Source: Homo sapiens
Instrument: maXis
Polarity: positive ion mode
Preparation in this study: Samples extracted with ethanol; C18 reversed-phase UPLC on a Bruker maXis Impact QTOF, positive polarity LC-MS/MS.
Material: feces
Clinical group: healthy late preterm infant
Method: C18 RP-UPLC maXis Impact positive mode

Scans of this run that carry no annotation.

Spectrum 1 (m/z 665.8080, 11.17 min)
           ProductMz    RelativeIntensity
             447.293                  100
             505.336                   86
             621.421                   80
             409.268                   72
             563.378                   70
             389.251                   69
             117.092                   69
             467.313                   68
             438.291                   57
             496.333                   50
             438.793                   45
             380.248                   45
             175.135                   41
             186.126                   37
             331.211                   37
             525.354                   36
             351.226                   34
             233.175                   32
             467.815                   31
             313.202                   30
             371.241                   30
             622.426                   30
             554.378                   28
             564.383                   27
             525.855                   27
             115.077                   26
             506.342                   25
             409.772                   25
             157.106                   24
             496.833                   24
             448.295                   24
             503.321                   23
             215.148                   21
             561.365                   21
             554.874                   21
             445.278                   20

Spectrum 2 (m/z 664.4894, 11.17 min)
           ProductMz    RelativeIntensity
             447.294                  100
             505.337                   98
             621.420                   91
             389.254                   90
             563.381                   87
             409.269                   86
             438.292                   82
             467.311                   77
             117.092                   63
             496.332                   55
             175.134                   54
             380.248                   50
             186.126                   47
             438.793                   46
             525.354                   44
             409.774                   43
             467.812                   41
             115.076                   38
             313.201                   37
             351.229                   36
             157.106                   35
             331.210                   34
             554.377                   34
             496.835                   32
             157.122                   31
             380.749                   31
             445.277                   30
             371.243                   30
             622.422                   29
             525.855                   26
             448.296                   26
             583.397                   24
             233.176                   24
             429.284                   23
             564.385                   23
             561.364                   22

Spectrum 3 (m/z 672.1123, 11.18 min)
           ProductMz    RelativeIntensity
             668.463                  100
             668.797                   76
             669.133                   29
             668.130                   23
             203.094                   16
             174.073                   16
             249.064                   15
             232.115                   13
             621.419                   13
             307.106                   12
             481.232                   12
             447.299                   12
             365.148                   12
             247.049                   12
             209.032                   12
             669.469                   11
             563.380                   10
             597.312                    9
             539.271                    9
             505.334                    9
             233.112                    8
             655.358                    8
             672.116                    8
             261.136                    7
             305.093                    7
             347.135                    6
             117.092                    6
             622.425                    6
             667.798                    6
             423.187                    6
              99.082                    6
             204.091                    6
             175.069                    5
             541.274                    5
             425.188                    5

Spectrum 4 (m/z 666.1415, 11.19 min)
           ProductMz    RelativeIntensity
             447.295                  100
             505.336                   85
             389.253                   76
             621.422                   76
             438.291                   73
             409.270                   68
             563.379                   63
             467.312                   56
             496.331                   55
             117.092                   54
             380.248                   53
             175.134                   44
             186.125                   40
             371.243                   39
             438.790                   36
             313.202                   34
             496.836                   32
             351.227                   32
             525.356                   31
             233.176                   30
             331.212                   30
             467.812                   29
             409.769                   29
             554.375                   29
             622.424                   28
             564.384                   27
             525.853                   27
             506.340                   26
             448.299                   26
             157.123                   24
             380.751                   23
              99.082                   22
             115.076                   22
             157.106                   20
             445.278                   19
             342.221                   18

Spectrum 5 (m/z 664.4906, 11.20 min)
           ProductMz    RelativeIntensity
             447.295                  100
             505.336                   79
             438.291                   77
             389.253                   73
             621.423                   72
             409.268                   71
             563.378                   69
             467.311                   64
             117.091                   55
             496.332                   51
             175.134                   48
             380.248                   48
             467.813                   39
             525.355                   39
             438.792                   32
             371.242                   31
             313.199                   31
             186.125                   29
             554.373                   29
             233.176                   28
             351.227                   27
             331.210                   26
             622.425                   26
             157.105                   25
             409.772                   24
             380.751                   24
             496.832                   24
             448.297                   22
             525.854                   21
             215.146                   19
             564.381                   19
             554.878                   19
             115.077                   19
             506.337                   19
             503.320                   18
             342.224                   18

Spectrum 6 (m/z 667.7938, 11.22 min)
           ProductMz    RelativeIntensity
             667.794                  100
             621.421                    5
             447.295                    5
             389.252                    5
             505.337                    5
             438.289                    5
             563.378                    4
             409.269                    4
             467.311                    4
             380.250                    3
             117.092                    3
             496.331                    3
             409.771                    3
             175.134                    2
             186.125                    2
             525.352                    2
             622.425                    2
             351.225                    2
             438.792                    2
             467.814                    2
             496.834                    2
             371.243                    2
             313.200                    2
             564.381                    2
             331.211                    2
             157.105                    2
             233.176                    2
             506.341                    2
             554.375                    1
             525.855                    1
             448.296                    1
              99.081                    1
             342.221                    1
             157.123                    1
             390.257                    1
             503.319                    1

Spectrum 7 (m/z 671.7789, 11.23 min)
           ProductMz    RelativeIntensity
             668.128                  100
             668.463                   78
             668.796                   40
             667.795                   13
             669.130                   11
             174.073                    6
             621.423                    6
             365.147                    4
             232.115                    4
             563.379                    4
             669.463                    4
             249.063                    4
             203.095                    3
             447.295                    3
             307.104                    3
             261.137                    3
             539.274                    3
             423.189                    3
             667.456                    3
             247.050                    3
             597.323                    3
             505.335                    3
             290.158                    3
             175.071                    3
             655.356                    2
             233.113                    2
             481.235                    2
             599.310                    2
             622.425                    2
              99.081                    2
             389.252                    2
             155.081                    2
             209.032                    2
             305.095                    2
             309.099                    2
             251.061                    1

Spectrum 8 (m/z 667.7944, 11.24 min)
           ProductMz    RelativeIntensity
             667.794                  100
             447.295                    6
             438.290                    5
             563.380                    5
             505.336                    5
             621.422                    5
             467.311                    4
             389.253                    4
             409.270                    4
             380.247                    3
             496.331                    3
             117.092                    3
             525.353                    2
             175.134                    2
             438.793                    2
             351.228                    2
             467.813                    2
             409.771                    2
             186.125                    2
             554.375                    2
             331.210                    2
             622.425                    2
             371.242                    2
             380.750                    2
             496.835                    2
             564.379                    2
             506.342                    1
             233.176                    1
             313.200                    1
             448.298                    1
             554.878                    1
              99.081                    1
             525.857                    1
             157.105                    1
             157.122                    1
             429.286                    1

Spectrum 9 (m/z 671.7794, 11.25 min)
           ProductMz    RelativeIntensity
             668.129                  100
             668.463                   82
             668.798                   41
             667.794                   14
             669.130                   10
             174.073                    5
             365.147                    5
             203.094                    4
             621.419                    4
             249.063                    4
             563.380                    4
             669.467                    4
             307.105                    4
             481.231                    4
             447.294                    3
             423.189                    3
             539.274                    3
             209.032                    3
             505.337                    3
             232.115                    3
             667.460                    3
             597.317                    3
             247.049                    3
             655.359                    2
             261.135                    2
             251.059                    2
             389.255                    2
             425.186                    2
             117.091                    2
             233.115                    2
             599.309                    2
             204.092                    2
             191.024                    2
             262.133                    2
             207.016                    1
             305.091                    1

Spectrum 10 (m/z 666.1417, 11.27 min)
           ProductMz    RelativeIntensity
             447.295                  100
             505.337                   95
             621.421                   86
             389.253                   77
             467.311                   77
             438.290                   75
             563.378                   75
             409.269                   72
             117.092                   57
             380.248                   54
             496.332                   52
             175.134                   47
             525.354                   39
             438.793                   35
             496.835                   35
             467.813                   34
             331.210                   33
             313.201                   31
             351.229                   30
             409.770                   30
             622.426                   29
             233.177                   28
             554.376                   28
             186.126                   27
             525.857                   27
             448.297                   27
             371.242                   25
             506.340                   25
             157.105                   24
             380.750                   23
             157.123                   23
             583.397                   21
              99.081                   20
             564.383                   19
             342.222                   18
             429.287                   18

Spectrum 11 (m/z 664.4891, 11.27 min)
           ProductMz    RelativeIntensity
             447.294                  100
             505.336                   86
             438.290                   84
             621.420                   80
             389.252                   72
             563.378                   72
             409.268                   71
             467.312                   70
             380.248                   65
             117.092                   54
             525.354                   46
             496.331                   46
             438.791                   38
             175.134                   37
             467.813                   35
             157.105                   34
             351.227                   31
             496.836                   31
             233.176                   30
             313.201                   30
             186.125                   30
             331.211                   30
             409.770                   28
             554.375                   26
             506.341                   25
             622.422                   25
             371.241                   23
             380.751                   23
             525.854                   22
             157.122                   21
             448.296                   20
             564.382                   20
             342.221                   18
              99.081                   17
             487.326                   17
             554.873                   16

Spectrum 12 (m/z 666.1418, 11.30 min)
           ProductMz    RelativeIntensity
             447.295                  100
             505.337                   93
             409.270                   88
             621.421                   87
             563.378                   86
             438.291                   83
             389.253                   81
             467.312                   70
             117.092                   63
             380.248                   59
             496.333                   57
             175.134                   39
             496.835                   38
             525.353                   37
             467.813                   35
             438.790                   34
             313.201                   33
             186.126                   33
             409.771                   33
             351.227                   31
             331.211                   30
             371.243                   29
             622.426                   29
             233.176                   28
             554.374                   27
             506.341                   26
             525.856                   24
             157.123                   23
             157.106                   22
             564.381                   21
             448.299                   21
             380.750                   20
             215.147                   20
             429.285                   19
             342.221                   19
             554.879                   19

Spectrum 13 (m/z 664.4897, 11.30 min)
           ProductMz    RelativeIntensity
             447.294                  100
             438.290                   87
             505.337                   83
             621.422                   83
             563.379                   83
             389.253                   82
             409.269                   80
             467.313                   79
             117.092                   67
             496.333                   59
             380.248                   55
             175.134                   48
             467.814                   45
             438.793                   45
             525.352                   39
             186.124                   38
             313.199                   35
             448.300                   31
             554.377                   31
             351.227                   30
             371.242                   30
             409.772                   29
             496.835                   29
             157.104                   28
             331.211                   27
             380.749                   27
             564.382                   26
             233.175                   25
             622.422                   25
              99.082                   24
             506.338                   23
             583.396                   23
             429.284                   22
             525.856                   22
             115.076                   20
             554.875                   20

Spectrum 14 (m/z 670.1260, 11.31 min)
           ProductMz    RelativeIntensity
             667.794                  100
             667.459                   80
             668.128                   62
             668.462                   26
             621.421                    1
             505.335                    1
             667.113                    1
             447.295                    1
             563.380                    1

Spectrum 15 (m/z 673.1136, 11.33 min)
           ProductMz    RelativeIntensity
             174.073                  100
             621.422                   83
             563.376                   81
             505.335                   77
             307.105                   76
             365.149                   69
             249.062                   67
             539.275                   65
             209.032                   62
             423.191                   61
             203.093                   55
             247.048                   53
             232.114                   52
             447.292                   48
             305.091                   48
             655.358                   47
             597.318                   42
             261.136                   41
             251.060                   41
             481.233                   38
             673.122                   35
             175.070                   33
             389.253                   32
             622.423                   32
             204.092                   31
             289.096                   31
             367.142                   31
             117.092                   29
             347.140                   27
             309.103                   26
             207.020                   26
             598.316                   24
             656.364                   22
             191.021                   22
             657.353                   22

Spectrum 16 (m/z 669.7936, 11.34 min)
           ProductMz    RelativeIntensity
             667.794                  100
             667.459                   88
             668.128                   63
             621.421                    2
             389.252                    2
             447.294                    2
             505.334                    2
             563.380                    2
             438.291                    1
             622.424                    1

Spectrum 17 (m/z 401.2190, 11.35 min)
           ProductMz    RelativeIntensity
             399.311                  100
             352.681                   71
             353.182                   30
             353.678                   26
             248.074                   20
             264.102                   19
             115.964                   19
             191.145                   13
             344.660                   13
             117.961                   11
             147.121                   11
             133.977                   10
             116.972                    9
             291.080                    7
             354.181                    6
             118.969                    5
             208.038                    5
             354.680                    5

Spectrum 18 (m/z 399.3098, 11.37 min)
           ProductMz    RelativeIntensity
             399.311                  100
             352.678                   19
             353.179                   12
             353.682                   10
             133.973                   10
             116.971                    8
             115.964                    8
             248.074                    8
             147.117                    7
             264.097                    6
             248.047                    6
             149.988                    6
             250.058                    5

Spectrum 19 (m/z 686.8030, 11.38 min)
           ProductMz    RelativeIntensity
             686.804                  100
             447.294                    7
             667.790                    6
             667.457                    6
             389.253                    6
             438.291                    6
             496.331                    6
             679.455                    5
             409.270                    5
             505.335                    5
             115.076                    5
             503.322                    5
             563.377                    4
             175.133                    4
             261.136                    4
             467.319                    4
             445.282                    4
             621.425                    4
             387.235                    3
             668.123                    3
             203.094                    3
             174.075                    3
             380.248                    3
             232.111                    3
             496.834                    3
             438.792                    3
              99.081                    3
             117.093                    3
             186.125                    3
             307.106                    3
             467.808                    3
             313.202                    3
             524.349                    3
             525.852                    3

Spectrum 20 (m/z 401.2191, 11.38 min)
           ProductMz    RelativeIntensity
             399.307                  100
             352.680                   24
             115.965                   15
             117.960                   13
             133.973                   12
             353.182                   10
             264.100                    9
             116.970                    8
             191.143                    8
             324.650                    8
             118.966                    7
             354.178                    6
             131.977                    6
             151.986                    6
             353.676                    6
             344.664                    6
             135.970                    5
             338.668                    5

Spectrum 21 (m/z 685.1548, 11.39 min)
           ProductMz    RelativeIntensity
             621.419                  100
             679.466                   91
             447.292                   88
             438.290                   85
             467.312                   74
             409.267                   73
             505.340                   71
             389.253                   69
             117.093                   62
             525.352                   60
             175.136                   59
             563.378                   57
             503.318                   56
             115.076                   53
             445.280                   52
             379.242                   49
             680.462                   47
             496.331                   46
             677.449                   46
             467.815                   39
             554.378                   39
             408.259                   38
             466.302                   37
             667.463                   37
             261.134                   37
             525.855                   35
             157.122                   34
             290.160                   33
             437.289                   33
             387.234                   32
             351.225                   30
             232.116                   29
             174.075                   29

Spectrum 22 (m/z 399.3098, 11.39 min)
           ProductMz    RelativeIntensity
             399.312                  100
             352.682                   23
             133.975                   19
             115.964                   14
             353.683                   12
             147.117                   11
             117.958                    9
             116.974                    7
             248.071                    7
             135.970                    6
             354.680                    5
             333.946                    5

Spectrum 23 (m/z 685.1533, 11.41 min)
           ProductMz    RelativeIntensity
             438.290                  100
             679.466                   82
             117.092                   77
             409.268                   71
             380.248                   70
             467.314                   68
             447.295                   68
             563.382                   65
             505.339                   63
             389.251                   60
             621.419                   60
             175.133                   52
             313.200                   51
             496.335                   48
             438.796                   44
             115.077                   43
             677.450                   41
              99.082                   40
             445.277                   39
             503.321                   39
             437.283                   39
             467.815                   36
             379.241                   33
             215.146                   31
             233.174                   30
             409.774                   30
             371.240                   29
             680.470                   28
             622.424                   28
             525.852                   27
             186.124                   27
             487.330                   26
             331.215                   26
             232.114                   26
             273.186                   26
             448.299                   25

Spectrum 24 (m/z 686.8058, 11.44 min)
           ProductMz    RelativeIntensity
             686.806                  100
             467.311                    8
             447.291                    7
             409.268                    6
             679.461                    6
             505.335                    6
             117.092                    5
             438.290                    5
             563.379                    5
             621.419                    5
             389.252                    4
             496.336                    4
             525.355                    3
             380.248                    3
             175.134                    3
             496.835                    3
             351.227                    3
             554.379                    3
             622.422                    2
             186.126                    2
             467.814                    2
             438.794                    2
             313.202                    2
             448.299                    2
             115.077                    2
             331.210                    2
             525.853                    2
              99.082                    2
             680.465                    2
             233.178                    2
             371.243                    2
             342.222                    2
             506.345                    2
             380.747                    2
             387.238                    2
             437.278                    2

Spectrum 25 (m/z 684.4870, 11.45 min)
           ProductMz    RelativeIntensity
             447.293                  100
             679.461                   97
             438.289                   92
             621.421                   82
             505.335                   80
             389.252                   78
             496.333                   72
             380.248                   67
             467.314                   65
             563.378                   64
             409.271                   64
             117.092                   57
             175.134                   53
             525.353                   50
             467.814                   48
             438.792                   47
             351.227                   46
             115.076                   43
             409.772                   36
             496.834                   35
             233.175                   33
             157.122                   33
             554.373                   31
             313.201                   30
             186.125                   30
              99.082                   29
             380.749                   28
             564.380                   28
             157.105                   27
             561.366                   26
             622.429                   26
             445.281                   25
             680.466                   25
             273.189                   24
             503.325                   24
             448.297                   24

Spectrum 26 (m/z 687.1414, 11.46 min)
           ProductMz    RelativeIntensity
             687.141                  100
             409.269                    5
             438.292                    5
             563.377                    5
             621.419                    5
             496.334                    5
             679.461                    5
             467.310                    5
             505.338                    5
             447.293                    4
             389.252                    4
             380.248                    4
             117.091                    4
             409.772                    3
             438.792                    3
             525.354                    3
             467.812                    3
             525.857                    2
             351.226                    2
             313.202                    2
             554.375                    2
             175.134                    2
             680.461                    2
             371.242                    2
             496.834                    2
             622.425                    2
             380.750                    2
             506.340                    2
             186.125                    2
             331.211                    2
             157.107                    1
             466.302                    1
             583.393                    1
             387.237                    1
             342.220                    1
             157.122                    1

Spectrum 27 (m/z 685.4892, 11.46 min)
           ProductMz    RelativeIntensity
             505.337                  100
             447.294                   98
             438.289                   97
             409.269                   94
             621.421                   93
             496.333                   84
             389.253                   79
             467.310                   79
             679.463                   77
             117.091                   74
             563.377                   72
             380.247                   62
             525.356                   47
             467.813                   47
             438.794                   45
             186.125                   41
             680.467                   40
             175.134                   39
             496.832                   38
             157.123                   34
             351.226                   34
             233.177                   33
             313.198                   32
             157.105                   31
             554.375                   31
             331.211                   30
             622.426                   29
             525.857                   27
             342.221                   26
             503.319                   25
             409.772                   24
             387.236                   23
             506.339                   23
             380.751                   21
             437.283                   21
             583.391                   21

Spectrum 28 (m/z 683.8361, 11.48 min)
           ProductMz    RelativeIntensity
             505.336                  100
             447.295                   92
             438.292                   89
             409.269                   79
             679.465                   78
             621.420                   78
             389.253                   76
             467.313                   73
             380.247                   63
             563.378                   57
             496.334                   55
             117.092                   53
             438.791                   45
             467.812                   44
             525.353                   41
             175.133                   41
             409.773                   41
             186.124                   40
             371.243                   40
             554.372                   36
             313.201                   36
             496.832                   34
             680.466                   33
             351.225                   31
             331.212                   30
             380.748                   26
             233.174                   24
             525.855                   24
             564.381                   23
             115.076                   22
             622.426                   22
             157.122                   22
             448.298                   22
             583.393                   21
              99.080                   21
             466.306                   21

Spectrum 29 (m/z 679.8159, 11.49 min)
           ProductMz    RelativeIntensity
             365.138                  100
             337.106                   64
             467.311                   53
             447.295                   52
             409.269                   51
             389.252                   50
             438.288                   49
             677.127                   45
             380.246                   44
             505.335                   43
             117.092                   41
             175.134                   39
             676.792                   38
             621.419                   37
             496.332                   36
             563.378                   32
             677.459                   29
             366.140                   28
             233.176                   27
             313.201                   26
             467.812                   23
             554.373                   22
             115.076                   22
             157.105                   21
             677.793                   21
             351.227                   20
             409.770                   19
             525.354                   19
             157.122                   18
             583.396                   18
             496.836                   18
             438.790                   16
             186.125                   15
             371.239                   15
             503.323                   15
             429.285                   15

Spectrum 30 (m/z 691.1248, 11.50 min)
           ProductMz    RelativeIntensity
             687.476                  100
             687.809                   83
             688.145                   38
             687.142                   14
             688.482                   11
             688.819                    4
             563.379                    4
             679.468                    3
             365.149                    3
             621.416                    3
             249.064                    2
             247.048                    2
             307.101                    2
             686.806                    2
             481.232                    2
             174.072                    2
             209.032                    2
              99.080                    2
             203.092                    2
             251.059                    1
             655.359                    1
             687.630                    1
             155.079                    1
             423.194                    1
             425.185                    1
             505.336                    1
             204.090                    1
             232.116                    1
             261.132                    1
             539.269                    1
             157.122                    1
             389.253                    1
             687.692                    1
             622.428                    1
             680.470                    1
             687.997                    1

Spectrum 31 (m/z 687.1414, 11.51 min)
           ProductMz    RelativeIntensity
             687.141                  100
             679.461                    5
             447.294                    5
             621.420                    5
             467.311                    5
             409.268                    4
             438.290                    4
             389.254                    4
             505.337                    4
             380.248                    4
             563.381                    4
             496.332                    3
             525.354                    3
             117.092                    3
             467.812                    2
             175.134                    2
             438.791                    2
             554.376                    2
             313.200                    2
             351.226                    2
             680.468                    2
             496.834                    2
             371.243                    2
             622.422                    2
             380.749                    2
             233.174                    2
             409.772                    2
             186.125                    2
             525.856                    2
             564.381                    1
             157.105                    1
             583.398                    1
             448.296                    1
             157.123                    1
             506.337                    1
             331.211                    1

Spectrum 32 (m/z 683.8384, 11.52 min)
           ProductMz    RelativeIntensity
             447.295                  100
             467.311                   99
             409.270                   95
             438.291                   90
             505.336                   82
             679.463                   80
             389.252                   78
             563.380                   73
             621.419                   72
             496.333                   71
             380.247                   69
             117.092                   68
             525.354                   52
             438.791                   49
             467.812                   47
             175.134                   44
             409.769                   40
             351.227                   39
             496.833                   38
             313.200                   37
             186.126                   37
             554.374                   36
             525.855                   34
             233.176                   33
             371.241                   31
             680.468                   28
             331.213                   26
             215.147                   26
             448.297                   25
             380.749                   25
             506.341                   24
             157.122                   23
              99.082                   22
             390.255                   22
             622.425                   21
             429.281                   21

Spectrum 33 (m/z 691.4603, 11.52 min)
           ProductMz    RelativeIntensity
             687.810                  100
             688.144                   72
             688.481                   31
             687.476                   20
             688.814                   10
             691.465                    8
             563.382                    7
             174.073                    7
             249.065                    6
             365.148                    6
             232.114                    6
             621.417                    6
             481.233                    6
             679.456                    5
             307.105                    5
             203.094                    5
             505.337                    5
             261.136                    5
             117.092                    4
             209.031                    4
             597.314                    4
             247.047                    4
             204.094                    4
             687.139                    4
             539.271                    4
             655.360                    3
             680.466                    3
             155.077                    3
             309.103                    3
             447.295                    3
             115.077                    3
             389.254                    3
             622.425                    3
             251.056                    3
             423.187                    3
             211.030                    3

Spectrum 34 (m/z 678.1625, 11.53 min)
           ProductMz    RelativeIntensity
             365.136                  100
             447.297                   67
             409.271                   57
             438.288                   54
             337.106                   51
             467.310                   50
             117.092                   48
             175.133                   46
             505.336                   46
             496.332                   42
             389.251                   40
             525.354                   34
             380.248                   32
             563.378                   31
             438.792                   27
             467.815                   26
             621.417                   24
             366.141                   23
             351.228                   22
             496.832                   22
             186.124                   20
             380.748                   19
             233.177                   19
             409.771                   19
             313.200                   18
             331.210                   16
             371.241                   15
             115.075                   15
             554.377                   14
             157.123                   14
             583.398                   13
             525.848                   13
             554.879                   13
             342.221                   13
             338.109                   12
             466.301                   11

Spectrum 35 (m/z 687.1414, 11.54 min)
           ProductMz    RelativeIntensity
             687.141                  100
             447.295                    5
             409.269                    5
             438.291                    5
             679.463                    5
             505.336                    4
             467.311                    4
             389.253                    4
             496.332                    4
             621.422                    4
             563.378                    4
             380.248                    3
             117.092                    3
             438.792                    3
             409.771                    2
             525.353                    2
             467.813                    2
             496.834                    2
             175.133                    2
             622.424                    2
             554.377                    2
             680.467                    2
             313.199                    2
             186.125                    2
             351.228                    2
             371.241                    2
             448.298                    1
             380.750                    1
             564.381                    1
              99.081                    1
             331.210                    1
             506.341                    1
             157.104                    1
             233.176                    1
             583.397                    1
             157.124                    1

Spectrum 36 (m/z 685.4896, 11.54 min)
           ProductMz    RelativeIntensity
             447.295                  100
             679.464                   98
             409.269                   94
             438.289                   92
             467.311                   87
             563.378                   87
             496.334                   78
             505.336                   76
             621.422                   75
             389.252                   74
             380.248                   65
             525.354                   59
             117.092                   58
             467.815                   48
             438.792                   46
             175.134                   43
             233.175                   39
             496.836                   39
             680.465                   38
             554.375                   36
             313.200                   36
             525.854                   35
             371.242                   35
             331.210                   35
             409.771                   34
             186.126                   33
             351.225                   32
             157.104                   32
             380.750                   30
             564.381                   29
             448.299                   26
             622.423                   26
             583.393                   26
              99.081                   25
             157.123                   25
             554.872                   23

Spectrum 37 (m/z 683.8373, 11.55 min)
           ProductMz    RelativeIntensity
             438.291                  100
             447.295                   98
             409.268                   97
             467.311                   90
             679.463                   89
             505.337                   87
             621.420                   80
             563.378                   76
             496.333                   75
             389.253                   72
             380.248                   67
             117.092                   61
             175.133                   56
             525.354                   48
             467.812                   45
             409.770                   44
             496.836                   41
             351.226                   39
             680.465                   38
             554.374                   36
             438.792                   36
             186.126                   34
             157.104                   33
             233.176                   32
             525.854                   32
             371.243                   32
             622.422                   32
             313.201                   30
             331.212                   30
             380.750                   27
             448.298                   26
             506.337                   25
             554.879                   24
             583.399                   24
             157.121                   23
              99.081                   22

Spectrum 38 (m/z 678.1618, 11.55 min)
           ProductMz    RelativeIntensity
             365.137                  100
             438.289                   52
             467.311                   50
             409.271                   49
             447.295                   47
             389.252                   42
             380.248                   39
             496.333                   39
             337.104                   37
             117.092                   35
             505.336                   34
             175.134                   34
             563.376                   26
             233.176                   25
             438.793                   24
             554.377                   23
             409.770                   23
             351.229                   21
             525.351                   21
             371.242                   21
             186.126                   21
             496.836                   20
             621.422                   20
             157.105                   20
             366.140                   19
             313.198                   18
             525.855                   16
             554.878                   16
             467.819                   16
             380.748                   15
             448.300                   13
             429.286                   13
             331.211                   13
             115.076                   13
             583.396                   13
             506.338                   10

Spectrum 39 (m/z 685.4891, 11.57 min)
           ProductMz    RelativeIntensity
             447.294                  100
             679.462                   98
             438.289                   97
             467.311                   89
             505.336                   86
             621.420                   83
             409.270                   83
             389.253                   81
             563.378                   81
             496.333                   75
             380.248                   66
             117.092                   58
             525.353                   52
             438.792                   47
             496.835                   45
             467.812                   44
             175.133                   43
             680.466                   43
             554.374                   40
             409.771                   37
             186.126                   35
             351.226                   34
             371.242                   34
             313.200                   33
             622.422                   32
             331.209                   30
             506.340                   30
             583.396                   29
             157.105                   28
              99.082                   27
             554.877                   27
             525.856                   26
             564.381                   26
             380.749                   26
             233.174                   26
             215.146                   23

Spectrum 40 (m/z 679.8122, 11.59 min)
           ProductMz    RelativeIntensity
             447.294                  100
             438.289                   98
             365.136                   94
             409.270                   79
             389.252                   78
             467.311                   77
             117.091                   74
             380.247                   71
             505.336                   70
             496.334                   63
             175.133                   57
             563.381                   53
             621.420                   52
             467.812                   40
             337.107                   39
             438.792                   37
             186.125                   37
             351.227                   34
             313.200                   33
             409.771                   32
             525.352                   32
             157.123                   30
             115.076                   29
             371.242                   27
             157.105                   27
             233.176                   26
             496.833                   23
             554.372                   23
             583.397                   23
             380.750                   22
             506.342                   22
             331.211                   21
             448.299                   20
             255.157                   18
              99.081                   18
             429.287                   18
